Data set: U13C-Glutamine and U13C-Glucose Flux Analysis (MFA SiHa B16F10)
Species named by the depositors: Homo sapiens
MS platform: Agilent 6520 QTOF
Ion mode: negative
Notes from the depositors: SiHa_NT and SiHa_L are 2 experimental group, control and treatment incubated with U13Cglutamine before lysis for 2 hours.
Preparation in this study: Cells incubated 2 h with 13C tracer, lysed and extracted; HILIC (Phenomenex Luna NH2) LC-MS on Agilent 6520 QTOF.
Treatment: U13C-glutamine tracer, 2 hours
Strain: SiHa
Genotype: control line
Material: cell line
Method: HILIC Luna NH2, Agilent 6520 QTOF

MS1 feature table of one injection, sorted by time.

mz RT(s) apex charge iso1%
176.930 1759 1.3e3 - -
885.546 1759 1.2e3 - -
211.080 1760 1.9e3 - -
871.676 1760 1.3e3 - -
261.128 1760 1.1e3 - -
330.291 1762 1.7e3 - -
465.122 1762 1.6e3 - -
465.171 1762 1.2e3 - -
272.097 1762 1.1e3 - -
325.030 1763 1.3e3 - -
277.121 1763 1.3e3 - -
233.047 1764 1.6e3 - -
353.858 1764 1.3e3 - -
330.991 1765 1.6e3 - -
209.069 1768 1.1e3 - -
512.949 1769 1.0e3 - -
432.262 1770 1.2e3 - -
407.266 1770 1.0e3 - -
330.290 1771 2.1e3 - -
399.863 1771 1.8e3 - -
357.993 1772 1.0e3 - -
194.931 1774 2.7e3 - -
291.100 1774 1.5e3 - -
334.144 1774 1.4e3 - -
353.135 1774 1.0e3 - -
413.862 1775 1.9e3 - -
261.124 1775 1.1e3 - -
379.909 1777 1.6e3 - -
261.127 1777 1.3e3 - -
872.684 1779 1.3e3 - -
357.995 1779 1.2e3 - -
536.806 1781 2.2e3 - -
196.995 1781 1.1e3 - -
983.001 1782 2.1e3 - -
120.038 1782 1.6e3 - -
465.149 1782 1.3e3 - -
354.857 1782 1.3e3 - -
270.933 1782 1.0e3 - -
726.578 1783 1.1e3 - -
379.905 1783 1.1e3 - -
174.059 1784 2.3e3 - -
285.047 1786 2.6e3 - -
458.831 1786 2.1e3 - -
266.151 1786 1.3e3 - -
208.071 1788 2.6e3 - -
270.883 1790 1.5e3 - -
138.935 1790 1.4e3 - -
272.102 1790 1.3e3 - -
209.068 1790 1.2e3 - -
795.312 1790 1.2e3 - -
367.241 1793 1.2e3 - -
874.674 1793 1.2e3 - -
870.623 1794 2.0e3 - -
361.192 1796 1.1e3 - -
120.035 1797 1.2e3 - -
196.993 1798 1.3e3 - -
353.857 1798 1.2e3 - -
354.856 1798 1.1e3 - -
794.311 1799 2.2e3 - -
277.121 1800 1.0e3 - -
845.623 1801 1.3e3 - -
448.988 1803 1.5e3 - -
873.671 1804 2.4e3 - -
355.999 1804 1.4e3 - -
465.153 1804 1.4e3 - -
297.029 1805 1.1e3 - -
325.027 1806 1.3e3 1 26
357.996 1807 1.4e3 - -
788.543 1808 1.4e3 1 50
872.688 1809 1.5e3 - -
997.014 1809 1.4e3 - -
260.919 1810 1.6e3 - -
499.840 1810 1.2e3 - -
829.286 1810 1.0e3 - -
337.061 1811 1.1e3 - -
871.682 1812 2.5e3 - -
844.607 1812 2.3e3 - -
413.865 1812 1.6e3 - -
290.061 1812 1.1e3 - -
297.025 1813 1.1e3 - -
330.918 1814 1.0e3 - -
150.935 1815 1.0e3 - -
255.234 1817 1.9e3 - -
361.190 1818 1.0e3 - -
264.006 1819 2.0e3 - -
285.046 1820 2.5e3 - -
726.577 1821 1.4e3 - -
196.905 1822 1.7e3 - -
202.054 1823 1.1e3 - -
214.914 1825 1.6e3 - -
297.026 1826 1.1e3 - -
409.242 1827 1.7e3 - -
194.931 1830 2.6e3 - -
177.040 1830 2.4e3 - -
339.896 1830 1.5e3 - -
345.013 1830 1.0e3 - -
354.855 1830 1.0e3 - -
845.620 1831 1.1e3 - -
176.928 1833 1.2e3 - -
367.241 1833 1.2e3 - -
330.912 1833 1.1e3 - -
409.246 1834 1.2e3 - -
233.047 1835 1.7e3 - -
272.101 1835 1.1e3 - -
143.107 1835 1.0e3 - -
413.872 1836 1.5e3 - -
270.883 1836 1.2e3 - -
297.030 1836 1.0e3 - -
194.904 1837 2.4e3 - -
291.099 1837 1.2e3 - -
318.150 1837 1.1e3 - -
820.586 1840 1.1e3 - -
168.964 1840 1.1e3 - -
458.830 1841 1.6e3 - -
390.963 1841 1.0e3 - -
297.027 1841 1.0e3 - -
289.060 1842 3.1e3 - -
874.669 1843 1.3e3 - -
465.152 1844 1.4e3 - -
155.060 1844 1.0e3 - -
845.634 1845 1.2e3 - -
98.952 1846 1.2e3 - -
872.677 1847 1.4e3 - -
413.870 1847 1.3e3 - -
820.590 1848 1.2e3 - -
291.097 1849 1.2e3 - -
138.937 1849 1.0e3 - -
259.921 1851 2.1e3 - -
599.233 1851 1.4e3 - -
265.002 1853 1.0e3 - -
194.930 1854 2.4e3 - -
209.068 1855 1.6e3 - -
120.037 1856 1.6e3 - -
137.935 1856 1.1e3 - -
330.991 1856 1.1e3 - -
275.104 1858 2.0e3 - -
265.006 1859 1.2e3 - -
196.994 1859 1.1e3 - -
168.963 1860 1.2e3 - -
463.321 1860 1.0e3 - -
202.057 1860 1.0e3 - -
211.077 1861 2.5e3 - -
413.862 1861 1.1e3 - -
277.118 1863 1.1e3 - -
263.107 1863 1.0e3 - -
358.880 1863 1.0e3 - -
339.897 1864 1.4e3 - -
285.045 1865 2.7e3 - -
306.076 1867 2.2e3 - -
249.029 1867 2.0e3 - -
150.937 1867 1.1e3 - -
260.919 1868 1.4e3 - -
193.055 1869 2.9e3 - -
416.871 1871 1.1e3 - -
326.032 1872 1.7e3 - -
728.557 1873 1.2e3 - -
849.611 1874 1.6e3 - -
288.909 1874 1.5e3 - -
494.946 1874 1.2e3 - -
872.672 1874 1.2e3 - -
196.903 1875 1.2e3 - -
247.044 1876 2.8e3 - -
330.917 1877 1.1e3 - -
847.635 1878 2.1e3 - -
460.968 1878 1.0e3 - -
499.844 1878 1.0e3 - -
194.931 1879 2.6e3 - -
235.181 1879 1.5e3 - -
873.661 1880 1.6e3 - -
356.001 1882 1.2e3 - -
260.919 1883 1.5e3 - -
380.907 1885 1.9e3 - -
599.232 1885 1.4e3 - -
430.834 1885 1.0e3 - -
846.629 1887 3.2e3 - -
848.611 1887 3.0e3 - -
416.872 1887 1.0e3 - -
355.997 1888 1.3e3 - -
477.839 1888 1.0e3 - -
291.101 1889 1.3e3 - -
194.904 1890 2.6e3 - -
820.584 1890 1.0e3 - -
174.059 1891 2.3e3 - -
465.151 1891 1.7e3 - -
874.649 1891 1.1e3 1 42
872.663 1892 1.0e3 - -
168.965 1893 1.2e3 - -
291.096 1893 1.0e3 - -
120.038 1895 1.4e3 - -
141.016 1895 1.1e3 - -
265.004 1897 1.3e3 - -
171.138 1898 1.3e3 - -
202.054 1898 1.2e3 - -
176.930 1898 1.2e3 - -
345.013 1898 1.1e3 - -
367.242 1899 1.2e3 - -
177.040 1901 2.3e3 - -
325.029 1901 1.7e3 - -
577.817 1901 1.1e3 - -
409.241 1904 1.5e3 - -
